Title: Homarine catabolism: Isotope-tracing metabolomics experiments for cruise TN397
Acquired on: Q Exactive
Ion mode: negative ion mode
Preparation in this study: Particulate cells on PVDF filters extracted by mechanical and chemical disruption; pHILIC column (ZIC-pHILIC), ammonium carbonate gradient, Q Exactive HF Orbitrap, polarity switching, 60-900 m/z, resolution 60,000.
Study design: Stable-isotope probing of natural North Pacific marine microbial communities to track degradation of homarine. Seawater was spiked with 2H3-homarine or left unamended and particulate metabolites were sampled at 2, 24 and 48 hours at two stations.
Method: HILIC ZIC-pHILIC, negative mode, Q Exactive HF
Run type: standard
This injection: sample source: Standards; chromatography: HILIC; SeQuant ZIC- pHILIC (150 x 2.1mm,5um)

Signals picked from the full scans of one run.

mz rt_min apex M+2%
95.9837 9.12 5.5e4 -
151.0617 9.12 4.5e4 -
204.0883 9.12 3.5e4 -
471.9434 9.15 8.3e4 -
140.0708 9.15 6.2e4 -
147.0291 9.15 5.8e4 -
138.0300 9.15 4.8e4 -
134.8937 9.15 3.3e4 -
239.1130 9.15 3.1e4 -
158.0814 9.17 7.9e4 -
157.0114 9.17 5.2e4 -
215.0094 9.17 4.7e4 -
126.0298 9.17 4.3e4 -
66.0085 9.18 2.1e5 -
61.0019 9.18 1.2e5 -
76.0028 9.18 7.9e4 -
98.0348 9.18 6.8e4 -
119.0604 9.18 6.7e4 -
165.0775 9.18 6.4e4 -
113.0597 9.20 1.0e5 -
85.0396 9.20 4.4e4 -
337.9066 9.20 4.0e4 -
150.0301 9.20 3.9e4 -
129.0296 9.20 3.8e4 -
61.0269 9.21 8.7e4 -
110.0237 9.21 5.1e4 -
61.0174 9.23 4.1e5 -
134.0462 9.23 6.9e4 -
93.0003 9.23 4.5e4 -
287.0776 9.24 6.9e4 -
61.0270 9.26 1.0e5 -
114.9348 9.26 4.1e4 -
228.0698 9.29 5.9e4 -
557.0800 9.29 5.7e4 -
112.0142 9.32 5.5e4 -
79.9562 9.32 3.8e4 -
377.0217 9.35 1.4e5 -
61.0368 9.35 7.3e4 -
91.0389 9.35 5.5e4 -
284.2679 9.35 5.1e4 -
